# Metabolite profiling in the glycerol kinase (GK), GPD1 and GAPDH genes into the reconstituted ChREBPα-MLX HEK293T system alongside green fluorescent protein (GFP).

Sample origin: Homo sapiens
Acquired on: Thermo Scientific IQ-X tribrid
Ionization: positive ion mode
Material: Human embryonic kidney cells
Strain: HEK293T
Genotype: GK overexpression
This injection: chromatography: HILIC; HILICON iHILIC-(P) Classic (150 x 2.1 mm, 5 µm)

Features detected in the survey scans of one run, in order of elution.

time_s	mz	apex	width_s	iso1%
326	150.070	1.5e5	11	-
326	601.335	1.3e5	21	40
326	212.107	1.1e5	8	-
326	101.071	1.0e5	18	-
326	288.067	9.3e4	9	-
326	150.072	9.2e4	9	-
326	204.009	9.0e4	9	-
326	228.036	8.4e4	8	-
326	340.133	7.8e4	18	-
326	394.129	7.6e4	9	-
326	118.091	6.8e4	15	-
326	226.181	6.8e4	29	-
326	190.085	6.2e4	9	-
326	195.123	5.6e4	38	-
326	118.032	5.5e4	11	-
326	149.575	4.6e4	9	-
326	150.544	4.4e4	11	-
326	117.066	4.3e4	31	-
326	74.024	4.3e4	8	-
326	159.113	3.7e4	15	-
326	186.088	3.6e4	11	-
328	150.064	4.4e5	14	-
328	227.043	4.1e5	9	-
328	194.118	1.7e5	41	-
328	191.103	1.1e5	11	-
328	341.183	1.0e5	17	-
328	194.154	1.0e5	17	-
328	134.031	9.7e4	9	-
328	237.124	9.0e4	26	-
328	160.043	8.3e4	14	-
328	74.060	7.5e4	38	-
328	334.082	6.3e4	20	-
328	384.055	6.0e4	9	-
328	979.527	5.5e4	8	-
328	305.137	4.9e4	31	-
328	229.097	4.9e4	24	-
328	257.150	4.7e4	31	-
328	105.037	4.7e4	9	-
328	115.087	4.6e4	14	-
328	175.072	4.6e4	17	-
328	230.140	4.2e4	17	-
328	324.105	4.1e4	17	-
328	200.165	4.0e4	20	-
328	105.050	3.3e4	9	-
329	211.069	6.3e5	9	-
329	104.107	4.6e5	43	7
329	168.066	2.9e5	32	-
329	124.087	2.6e5	37	-
329	298.097	2.5e5	20	-
329	248.125	2.3e5	9	-
329	306.149	1.8e5	11	-
329	231.098	1.8e5	9	-
329	203.103	1.6e5	30	-
329	260.053	1.5e5	20	-
329	255.109	1.3e5	8	-
329	202.180	1.0e5	32	-
329	401.251	9.6e4	9	-
329	212.165	9.0e4	21	-
329	244.080	8.4e4	12	-
329	310.202	7.9e4	24	-
329	182.081	7.6e4	11	-
329	221.113	7.6e4	11	-
329	262.111	7.5e4	8	-
329	378.134	6.5e4	8	-
329	165.114	6.1e4	20	-
329	173.129	6.1e4	8	-
329	246.170	5.3e4	34	-
329	306.129	4.3e4	15	-
329	260.186	4.2e4	24	-
329	96.044	3.8e4	34	-
329	156.138	3.5e4	23	-
329	113.071	3.5e4	29	-
329	495.064	3.2e4	15	-
329	344.182	3.0e4	26	-
331	250.051	6.2e5	17	8
331	220.118	4.8e5	41	-
331	102.128	3.0e5	37	7
331	234.077	2.0e5	20	-
331	99.055	2.0e5	34	-
331	127.050	1.8e5	18	-
331	266.056	1.6e5	14	-
331	74.097	1.6e5	35	-
331	86.060	1.6e5	40	-
331	125.071	1.4e5	32	-
331	228.087	1.3e5	17	-
331	188.128	1.2e5	9	-
331	244.130	1.2e5	24	-
331	158.154	9.9e4	29	-
331	136.043	9.1e4	21	-
331	250.082	8.8e4	17	-
331	354.134	8.0e4	9	-
331	332.183	7.8e4	15	-
331	293.117	7.3e4	29	-
331	252.123	6.9e4	15	-
331	184.043	6.6e4	6	-
331	235.075	5.1e4	6	-
331	186.149	4.7e4	6	-
331	127.087	4.5e4	32	-
331	182.118	4.3e4	11	-
331	228.121	3.1e4	17	-
332	227.064	4.4e5	11	-
332	312.112	4.1e5	9	16
332	119.016	2.9e5	18	-
332	95.060	1.1e5	44	-
332	315.167	8.4e4	14	-
332	112.087	6.4e4	20	-
332	266.075	5.4e4	9	-
332	219.142	4.3e4	24	-
332	218.103	4.1e4	21	-
332	279.160	3.7e4	9	-
332	212.111	3.5e4	18	-
332	268.070	3.3e4	9	-
334	267.109	4.3e5	9	10
334	240.124	6.5e4	11	-
334	228.083	4.8e4	14	-
334	169.061	4.0e4	9	-
335	174.124	3.2e5	9	-
335	282.049	2.9e5	9	-
335	158.084	2.0e5	11	-
335	413.143	1.4e5	9	-
335	487.180	1.3e5	6	-
335	409.173	1.2e5	9	-
335	458.155	8.0e4	11	-
335	158.059	5.9e4	18	-
335	455.181	5.9e4	7	-
335	191.082	4.8e4	11	-
335	373.246	3.8e4	7	-
335	145.097	3.8e4	18	-
335	113.048	3.6e4	7	-
335	100.039	3.2e4	32	-
335	348.068	3.1e4	6	-
337	221.092	4.6e5	12	-
337	146.060	2.7e5	12	-
337	127.123	2.7e5	9	-
337	175.087	2.2e5	11	-
337	206.095	2.0e5	11	-
337	132.081	1.9e5	12	-
337	157.076	1.6e5	11	-
337	163.072	1.5e5	9	-
337	409.188	1.3e5	7	-
337	219.077	1.3e5	11	-
337	265.035	1.3e5	12	-
337	84.081	1.2e5	14	-
337	76.039	1.2e5	12	-
337	281.009	1.0e5	11	-
337	237.087	8.1e4	11	-
337	201.087	7.4e4	15	-
337	249.061	7.3e4	12	-
337	118.065	7.2e4	12	-
337	144.081	6.7e4	11	-
337	345.178	6.3e4	15	-
337	145.061	5.8e4	7	-
337	273.091	5.7e4	12	-
337	267.059	5.6e4	7	-
337	283.033	5.5e4	9	-
337	149.024	5.4e4	34	-
337	162.055	5.1e4	9	-
337	177.076	4.8e4	7	-
337	232.064	4.5e4	34	-
337	154.086	3.9e4	31	-
337	160.076	3.8e4	9	-
337	201.066	3.7e4	6	-
337	442.180	3.4e4	6	-
337	189.067	3.2e4	6	-
338	187.072	5.0e5	11	-
338	285.120	3.1e5	8	11
338	239.139	2.7e5	28	12
338	245.077	2.7e5	9	9
338	227.079	1.6e5	12	-
338	275.172	1.3e5	11	-
338	209.056	7.7e4	9	-
338	331.097	7.5e4	9	-
338	230.093	6.8e4	7	-
338	248.059	6.6e4	34	-
338	132.066	6.0e4	37	-
338	673.341	5.1e4	9	-
338	156.102	4.4e4	12	-
338	257.114	3.4e4	7	-
338	173.071	3.0e4	11	-
340	246.109	2.1e5	8	-
340	162.022	2.0e5	21	-
340	169.097	1.6e5	11	-
340	295.129	1.4e5	8	-
340	126.055	1.0e5	35	-
340	148.061	8.7e4	23	-
340	273.049	8.2e4	6	-
340	227.114	7.8e4	9	-
340	332.074	5.1e4	27	-
340	192.087	3.5e4	27	-
340	248.113	3.5e4	24	-
340	134.045	3.1e4	6	-
340	182.067	3.1e4	6	-
340	449.225	3.1e4	17	-
341	262.129	6.2e5	12	12
341	103.050	5.9e4	8	-
341	252.090	5.3e4	8	-
341	226.108	4.3e4	38	-
341	254.101	3.9e4	17	-
343	120.066	3.6e5	24	-
343	160.061	9.8e4	8	-
343	104.073	7.6e4	11	-
343	96.922	6.5e4	26	-
343	313.984	3.1e4	6	-
344	146.118	4.4e4	8	-
344	153.041	4.2e4	20	-
346	111.055	4.3e5	11	-
346	139.050	2.1e5	17	-
346	196.097	2.0e5	8	-
346	181.038	1.6e5	15	-
346	230.114	6.4e4	35	-
346	123.965	5.7e4	32	-
346	170.081	5.3e4	40	-
346	221.122	4.9e4	31	-
346	266.139	4.6e4	6	-
346	226.144	4.2e4	38	-
346	188.092	3.2e4	31	-
347	192.033	5.2e5	9	6
347	179.041	4.3e5	11	-
347	177.044	4.2e5	14	-
347	719.059	3.3e5	11	-
347	499.058	2.9e5	8	-
347	88.112	2.3e5	37	-
347	446.055	2.1e5	8	-
347	497.061	2.0e5	8	-
347	444.058	1.8e5	9	-
347	552.061	1.7e5	8	52
347	215.139	1.7e5	18	-
347	658.068	1.6e5	11	-
347	287.045	1.5e5	11	-
347	208.170	1.5e5	38	-
347	279.094	1.5e5	15	-
347	605.065	1.4e5	9	-
347	283.051	1.3e5	12	-
347	121.966	1.3e5	32	-
347	660.065	1.3e5	8	-
347	503.052	1.2e5	8	-
347	662.062	1.2e5	8	-
347	308.092	1.1e5	14	-
347	210.076	9.3e4	8	-
347	342.045	9.3e4	15	-
347	327.167	8.9e4	18	-
347	134.081	8.9e4	20	-
347	371.316	8.7e4	11	-
347	298.022	8.6e4	11	-
347	733.997	8.4e4	11	-
347	550.065	7.9e4	8	-
347	245.150	7.4e4	11	-
347	115.070	7.3e4	46	-
347	240.098	7.3e4	6	-
347	442.061	6.9e4	11	-
347	450.049	6.6e4	8	-
347	241.082	6.5e4	8	-
347	732.001	6.5e4	11	-
347	123.079	6.3e4	34	-
347	735.994	6.3e4	18	-
347	358.198	6.2e4	15	-
347	710.072	5.9e4	15	-
347	82.053	5.8e4	20	-
347	200.184	5.7e4	31	-
347	289.042	5.2e4	11	-
347	88.064	4.9e4	17	-
347	290.241	4.8e4	11	-
347	383.218	4.8e4	11	-
347	292.133	4.8e4	12	-
347	145.986	4.3e4	23	-
347	313.176	4.3e4	37	-
347	296.065	3.9e4	8	-
347	102.091	3.8e4	35	-
347	115.123	3.7e4	12	-
347	526.432	3.5e4	17	-
347	730.004	3.4e4	20	-
347	240.160	3.3e4	23	-
347	338.343	3.2e4	21	-
347	279.159	3.1e4	9	-
347	107.060	3.0e4	11	-
349	274.077	5.6e5	9	-
349	141.066	4.2e5	9	-
349	261.091	3.8e5	8	-
349	338.051	2.6e5	20	-
349	184.074	2.6e5	43	-
349	285.048	2.4e5	9	-
349	229.155	2.4e5	35	15
349	340.048	2.0e5	23	-
349	367.151	1.8e5	9	-
349	501.055	1.8e5	8	-
349	90.091	1.7e5	37	-
349	217.082	1.7e5	14	-
349	273.080	1.7e5	9	-
349	218.049	1.6e5	9	-
349	336.054	1.5e5	20	-
349	448.052	1.3e5	9	-
349	182.191	1.0e5	38	-
349	721.056	1.0e5	15	-
349	207.124	9.6e4	32	-
349	391.055	9.0e4	18	-
349	393.052	8.9e4	14	-
349	257.050	8.5e4	9	-
349	354.103	8.4e4	9	-
349	129.102	8.1e4	8	-
349	306.264	8.0e4	11	-
349	146.081	7.6e4	15	-
349	114.055	7.4e4	31	-
349	352.054	7.2e4	9	-
349	495.064	7.2e4	9	-
349	874.075	7.2e4	11	87
349	873.076	6.6e4	11	-
349	168.077	6.3e4	17	-
349	330.157	6.2e4	6	-
349	120.102	6.1e4	29	-
349	551.063	6.1e4	9	-
349	400.245	6.0e4	9	-
349	365.208	5.8e4	12	-
349	239.039	5.5e4	6	-
349	151.097	5.3e4	29	-
349	166.098	5.0e4	35	-
349	275.124	4.9e4	17	-
349	872.078	4.9e4	11	-
349	133.080	4.5e4	41	-
349	737.992	4.4e4	12	-
349	87.044	4.3e4	11	-
349	395.049	4.3e4	23	-
349	234.098	3.9e4	11	-
349	389.057	3.7e4	17	-
349	79.229	3.2e4	12	-
350	204.135	6.4e5	12	9
350	74.024	2.5e5	9	-
350	100.022	1.7e5	9	-
350	313.131	1.6e5	8	-
350	180.087	1.3e5	15	-
350	270.134	1.2e5	8	-
350	98.984	1.1e5	8	-
350	167.070	8.6e4	9	-
350	164.038	8.0e4	9	-
350	195.048	7.4e4	11	-
350	556.056	6.9e4	8	-
350	125.000	5.8e4	18	-
350	295.006	5.5e4	9	-
350	178.034	5.4e4	9	-
350	130.032	5.3e4	11	-
350	71.049	4.8e4	6	-
350	80.948	4.7e4	12	-
350	279.032	4.6e4	6	-
350	232.044	4.3e4	18	-
350	71.037	3.7e4	11	-
350	193.134	3.6e4	29	-
350	310.151	3.3e4	20	-
350	245.161	3.1e4	6	-
352	191.032	1.9e5	6	-
352	112.896	1.8e5	20	-
352	172.037	1.1e5	11	-
352	170.103	8.4e4	8	-
352	81.034	8.0e4	6	-
352	114.893	5.1e4	23	-
352	112.022	4.9e4	11	-
352	351.087	4.2e4	6	-
352	174.076	3.7e4	34	-
354	216.030	2.2e5	11	-
354	106.050	1.9e5	9	-
354	232.004	1.9e5	8	-
354	165.065	6.1e4	9	-
355	276.120	3.9e5	8	-
355	199.072	2.4e5	8	-
355	205.119	1.7e5	15	-
355	257.125	1.6e5	9	-
355	294.119	1.2e5	8	-
355	172.133	1.1e5	9	-
355	273.049	1.0e5	6	-
355	88.039	6.1e4	8	-
355	307.166	4.1e4	6	-
355	250.082	3.9e4	11	-
355	257.075	3.5e4	8	-
357	277.086	6.1e5	8	9
357	420.199	5.0e5	39	18
357	158.045	4.7e5	8	-
357	235.093	3.3e5	9	-
357	190.108	2.9e5	11	-
357	272.090	2.5e5	6	-
357	147.077	2.0e5	11	-
357	84.081	1.4e5	9	-
357	352.093	1.2e5	9	-
357	340.162	1.1e5	6	-
357	352.172	8.6e4	6	-
357	301.151	8.4e4	11	-
357	357.178	8.1e4	6	-
357	324.105	7.9e4	6	-
357	356.219	7.9e4	6	-
357	156.077	6.5e4	18	-
357	248.095	6.4e4	6	-
357	214.949	6.1e4	6	-
357	318.167	6.0e4	8	-
357	230.922	4.7e4	6	-
357	156.066	4.4e4	17	-
357	182.068	4.2e4	9	-
357	369.225	3.8e4	9	-
357	278.106	3.2e4	6	-
358	394.183	6.6e5	8	19
358	158.118	4.2e5	15	7
358	119.083	3.6e5	8	-
358	196.064	1.6e5	6	-
358	133.061	1.1e5	11	-
